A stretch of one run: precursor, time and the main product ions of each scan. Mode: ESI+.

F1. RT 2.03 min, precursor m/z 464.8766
peak_mz	norm. int.
283.898	11
299.901	11
307.106	17
314.855	32
324.870	11
329.946	12
332.865	20
333.869	11
334.856	12
338.886	12
350.874	15
351.131	29
356.820	16
369.880	22
373.138	12
374.108	17
374.815	24
374.851	17
375.824	11
376.856	13
386.904	24
392.830	21
401.845	11
407.058	14
407.850	13
410.838	38
412.821	13
426.853	10
428.851	100
429.865	19
432.920	10
436.922	11
446.862	22
447.861	26
447.907	17
464.878	56

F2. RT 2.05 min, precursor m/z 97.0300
peak_mz	norm. int.
88.907	100

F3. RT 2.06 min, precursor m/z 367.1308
peak_mz	norm. int.
189.043	8
207.052	10
225.066	3
233.071	15
251.080	8
252.085	3
277.096	29
278.104	2
295.107	2
321.123	100
322.127	12
365.178	2

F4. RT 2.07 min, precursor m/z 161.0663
peak_mz	norm. int.
84.961	1
95.032	1
100.991	1
102.970	1
104.029	1
108.033	1
113.038	1
113.964	1
117.038	1
119.002	2
120.985	1
126.045	2
130.046	1
132.979	1
137.011	1
139.003	1
139.053	21
141.047	1
141.959	1
143.997	4
145.016	1
148.039	1
148.058	4
151.949	1
155.021	1
161.065	100

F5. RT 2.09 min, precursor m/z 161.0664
peak_mz	norm. int.
84.961	2
100.991	1
104.031	1
113.038	1
117.039	1
125.985	2
126.044	3
132.042	1
138.990	1
139.052	15
143.998	2
144.141	1
145.016	1
146.065	1
148.054	2
155.031	1
161.065	100

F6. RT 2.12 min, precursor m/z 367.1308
peak_mz	norm. int.
189.044	5
207.054	5
233.069	12
251.080	9
277.095	15
295.107	3
321.123	100
322.127	12
367.127	4

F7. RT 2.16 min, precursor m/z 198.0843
peak_mz	norm. int.
132.046	3
138.047	4
138.966	4
145.018	3
145.048	5
154.059	3
156.962	3
156.974	4
157.082	4
167.064	4
174.985	22
175.037	2
176.069	12
177.076	10
181.012	4
181.992	2
187.043	4
194.991	3
195.050	2
198.083	100

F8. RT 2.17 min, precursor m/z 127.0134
peak_mz	norm. int.
80.994	56
90.976	37
105.040	100
110.006	44
117.039	64

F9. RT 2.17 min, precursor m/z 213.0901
peak_mz	norm. int.
88.017	8
115.966	8
116.967	11
125.989	5
154.055	10
155.918	8
160.058	17
160.990	7
161.061	5
166.931	13
167.060	3
170.964	9
174.028	1
175.930	12
176.935	5
176.977	8
182.068	15
182.931	10
193.937	10
195.134	4
196.957	4
200.948	12
206.982	9
209.955	10
213.088	100

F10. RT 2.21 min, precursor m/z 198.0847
peak_mz	norm. int.
97.103	2
112.991	1
132.045	4
139.057	1
140.964	1
145.052	2
153.052	1
154.058	14
158.969	1
165.081	1
167.067	2
173.005	1
174.983	4
176.030	1
176.072	18
178.982	3
181.040	2
189.039	1
193.041	1
193.964	2
198.083	100

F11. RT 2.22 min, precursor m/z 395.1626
peak_mz	norm. int.
193.039	9
220.063	5
236.092	4
237.278	4
237.865	9
251.091	3
253.865	7
263.083	9
264.082	2
271.865	4
292.896	7
293.875	7
302.887	5
309.882	7
323.005	7
326.920	4
332.886	9
333.131	4
337.106	6
338.910	9
345.322	6
346.899	4
351.131	14
352.921	5
358.405	2
358.894	6
359.704	3
359.902	6
362.010	10
368.871	5
371.166	3
374.894	6
376.905	7
390.888	5
393.197	6
395.163	100

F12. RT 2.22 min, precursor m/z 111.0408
peak_mz	norm. int.
88.023	100
96.982	60
97.027	59
100.037	57

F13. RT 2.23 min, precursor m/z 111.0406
peak_mz	norm. int.
81.520	21
88.024	48
91.060	9
91.130	4
91.681	3
99.532	100
102.337	11

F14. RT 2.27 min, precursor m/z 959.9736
peak_mz	norm. int.
157.083	9
524.766	10
676.250	14
682.041	19
683.809	9
703.381	11
704.149	5
724.263	13
736.170	13
752.716	17
770.610	4
808.666	14
830.584	10
830.638	13
842.605	6
847.809	13
848.266	19
866.585	6
900.077	8
959.973	100

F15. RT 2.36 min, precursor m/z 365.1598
peak_mz	norm. int.
195.060	19
205.916	19
218.106	18
229.010	5
246.973	25
250.867	16
276.883	18
279.887	20
284.957	10
287.217	23
298.918	17
310.877	21
317.051	14
319.204	11
321.118	41
338.914	18
345.088	6
346.417	4
350.914	10
359.256	28
363.156	38
363.193	14
365.157	100

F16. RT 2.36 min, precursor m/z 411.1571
peak_mz	norm. int.
189.046	35
203.059	19
207.050	19
233.067	16
236.068	32
275.084	25
277.094	54
314.849	29
316.875	17
317.203	40
321.119	40
327.320	27
328.941	32
334.857	41
359.872	71
361.663	54
365.150	100
365.838	15
366.091	25
366.154	47
371.188	32
372.894	22
380.853	41
383.040	7
383.107	5
384.906	13
388.324	22
388.758	8
388.888	60
389.885	31
409.176	33
409.203	30
409.370	23

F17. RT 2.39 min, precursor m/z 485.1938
peak_mz	norm. int.
145.017	4
175.030	4
190.050	4
202.060	4
219.056	7
225.081	3
242.032	3
263.081	11
280.930	4
281.087	4
283.893	4
292.897	10
307.108	4
309.944	4
329.855	6
344.369	3
350.881	6
351.136	5
369.902	5
395.158	7
414.854	7
428.851	5
430.856	4
432.886	3
437.313	4
439.186	100
440.189	14
441.187	5
446.870	10
448.867	3
464.877	7
466.155	4
468.950	4
472.811	5
472.844	5
482.884	6

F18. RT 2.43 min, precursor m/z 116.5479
peak_mz	norm. int.
82.018	88
99.000	100

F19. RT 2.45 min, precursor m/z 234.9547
peak_mz	norm. int.
119.000	30
132.958	11
137.099	15
154.124	11
198.931	28
200.926	9
204.205	6
205.069	14
207.057	9
216.941	45
219.050	18
225.064	14
227.869	15
228.888	3
234.953	100

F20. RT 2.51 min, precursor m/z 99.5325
peak_mz	norm. int.
79.018	26
88.026	57
97.029	100

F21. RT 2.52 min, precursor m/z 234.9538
peak_mz	norm. int.
187.944	10
198.928	9
203.802	3
207.032	8
207.055	11
209.064	16
214.110	7
214.933	11
216.943	18
219.056	19
219.075	17
219.172	2
234.952	100

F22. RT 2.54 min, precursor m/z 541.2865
peak_mz	norm. int.
173.127	2
225.001	2
257.139	1
287.084	2
306.135	1
311.957	2
312.214	1
314.840	1
338.238	2
360.080	1
368.889	1
374.842	3
388.969	1
393.216	2
399.294	2
411.952	2
418.973	3
429.856	1
451.499	2
454.843	1
464.874	1
466.295	2
476.823	2
477.821	2
489.485	2
491.862	2
493.202	4
495.220	2
496.460	2
499.979	2
507.489	1
507.531	2
516.502	2
519.004	2
526.978	2
541.283	100

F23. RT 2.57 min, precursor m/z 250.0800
peak_mz	norm. int.
107.049	13
108.054	15
133.054	13
153.035	21
158.993	32
166.037	21
170.964	20
176.898	14
176.934	8
185.036	17
192.962	4
193.059	38
194.911	11
198.102	17
199.860	21
201.009	14
207.022	9
214.920	20
214.947	16
219.016	13
223.075	13
227.960	10
231.749	8
232.922	9
237.031	13
238.077	20
242.752	13
250.079	100

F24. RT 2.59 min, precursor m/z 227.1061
peak_mz	norm. int.
139.053	1
152.056	1
161.066	7
163.026	1
174.075	1
183.078	7
189.042	2
193.068	1
196.089	1
205.090	20
206.092	1
207.056	3
219.080	1
225.066	1
227.104	100

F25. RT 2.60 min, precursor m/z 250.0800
peak_mz	norm. int.
107.049	38
158.932	47
172.966	48
183.023	42
185.905	100
187.932	37
190.167	6
191.100	41
191.944	37
193.065	49
193.961	29
195.019	44
201.945	41
204.910	35
212.921	67
213.913	34
219.006	10
220.194	22
221.926	95
229.040	38
234.768	16
234.945	19
239.938	40
241.071	41
241.934	51
245.040	34

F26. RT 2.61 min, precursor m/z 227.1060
peak_mz	norm. int.
133.084	2
158.120	2
158.966	2
161.066	7
163.026	2
166.960	3
168.954	2
170.965	1
174.984	3
181.010	3
183.077	6
184.928	3
184.947	2
184.967	2
189.044	8
191.951	2
196.089	3
199.934	1
200.946	3
205.092	28
207.056	2
208.072	2
225.061	2
227.105	100

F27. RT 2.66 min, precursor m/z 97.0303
peak_mz	norm. int.
78.999	100

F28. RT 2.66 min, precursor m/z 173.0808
peak_mz	norm. int.
97.009	7
97.961	10
100.971	1
106.962	6
115.968	9
118.926	5
133.979	13
134.978	6
138.974	7
142.981	8
147.036	3
149.991	10
156.973	10
163.962	6
164.810	1
173.080	100

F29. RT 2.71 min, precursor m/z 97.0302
peak_mz	norm. int.
78.999	100
88.027	67

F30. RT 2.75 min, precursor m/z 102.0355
peak_mz	norm. int.
79.013	20
79.061	8
84.960	100
84.981	14

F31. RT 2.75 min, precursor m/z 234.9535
peak_mz	norm. int.
100.989	11
148.984	5
171.150	8
173.047	10
191.061	14
191.938	10
195.016	6
198.932	27
205.038	5
205.903	3
207.029	5
216.947	21
217.112	10
219.057	27
225.067	7
234.952	100

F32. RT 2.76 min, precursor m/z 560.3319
peak_mz	norm. int.
175.063	31
175.087	25
181.055	37
244.902	27
301.899	54
305.157	32
327.073	25
330.889	28
343.109	26
349.904	55
361.885	16
374.914	16
398.174	41
401.979	27
436.135	26
438.405	31
455.932	33
460.669	39
465.954	43
469.169	20
471.813	31
476.874	31
505.046	24
507.285	20
511.771	40
515.166	29
524.790	11
537.724	29
538.151	19
542.863	41
543.313	100
544.299	60
545.305	33
554.298	29
557.530	45
560.326	84

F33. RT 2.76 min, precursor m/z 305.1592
peak_mz	norm. int.
89.064	7
151.085	9
175.113	7
181.061	9
199.903	6
205.035	6
207.062	8
211.063	5
225.070	7
227.020	4
233.066	36
240.930	5
251.083	42
252.085	8
259.049	12
261.131	7
262.034	8
277.095	29
282.121	99
283.091	7
283.120	8
284.904	12
286.285	7
286.946	7
286.986	9
288.928	9
289.072	9
295.100	4
297.901	13
303.157	12
305.155	100

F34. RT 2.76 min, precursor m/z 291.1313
peak_mz	norm. int.
133.022	20
151.100	12
157.086	100
157.116	15
161.066	16
164.031	10
175.102	11
189.044	23
193.089	11
195.077	17
197.905	14
218.094	20
225.084	20
229.259	3
236.887	10
238.096	24
239.936	14
250.936	15
251.081	31
254.910	18
260.905	3
267.909	6
269.118	13
270.934	17
271.165	5
278.937	25
289.124	29
291.130	90

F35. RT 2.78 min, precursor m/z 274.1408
peak_mz	norm. int.
123.027	5
133.089	10
137.042	7
151.026	6
155.058	8
158.091	7
175.048	6
193.063	18
194.058	7
200.949	6
205.096	7
216.939	7
219.081	18
220.107	10
229.054	5
234.946	7
237.055	9
245.908	9
250.125	8
250.939	5
251.116	6
251.926	6
252.089	6
253.074	5
254.923	5
255.956	5
257.050	6
262.919	7
263.107	24
263.993	6
264.136	8
264.916	7
265.139	6
269.923	5
272.135	12
274.138	100

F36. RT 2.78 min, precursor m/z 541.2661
peak_mz	norm. int.
169.046	1
211.122	1
233.079	1
247.935	1
314.849	1
332.876	1
359.871	1
389.199	1
399.852	1
405.902	1
412.825	1
424.306	1
428.840	1
429.332	1
443.824	1
446.862	1
447.867	1
449.824	1
453.548	1
490.829	1
498.317	1
502.916	1
505.446	1
507.991	1
514.109	1
516.258	1
520.419	1
527.262	1
531.353	1
539.261	4
541.261	100

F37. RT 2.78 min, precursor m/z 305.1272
peak_mz	norm. int.
146.019	7
154.124	4
173.053	5
189.044	7
191.041	5
193.051	5
206.891	5
211.070	6
219.175	4
231.897	6
233.068	17
239.877	8
239.988	4
245.965	8
248.952	5
249.905	8
251.080	53
252.084	8
252.876	4
253.052	6
267.129	4
268.928	5
270.937	8
277.098	17
279.886	7
279.932	6
282.016	4
282.120	100
283.125	17
284.118	6
285.305	4
286.153	5
288.152	5
303.081	6
303.132	4
305.125	13

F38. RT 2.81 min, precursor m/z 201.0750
peak_mz	norm. int.
164.922	7
166.977	1
172.130	5
173.138	5
176.979	13
177.975	7
181.991	4
182.914	4
182.937	8
182.980	17
184.939	3
184.974	5
201.074	100

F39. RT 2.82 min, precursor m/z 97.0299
peak_mz	norm. int.
79.002	49
87.983	100

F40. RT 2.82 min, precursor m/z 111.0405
peak_mz	norm. int.
79.017	40
88.023	100
90.008	19
91.030	21
100.037	16

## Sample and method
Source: Homo sapiens
Acquired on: maXis
Material: facial skin swab
Extract: ethanol-water 1:1
Clinical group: healthy
Method: C18 reverse phase, ESI positive, maXis
Dataset: Shiseido skin samples
Tags: skin, beauty products
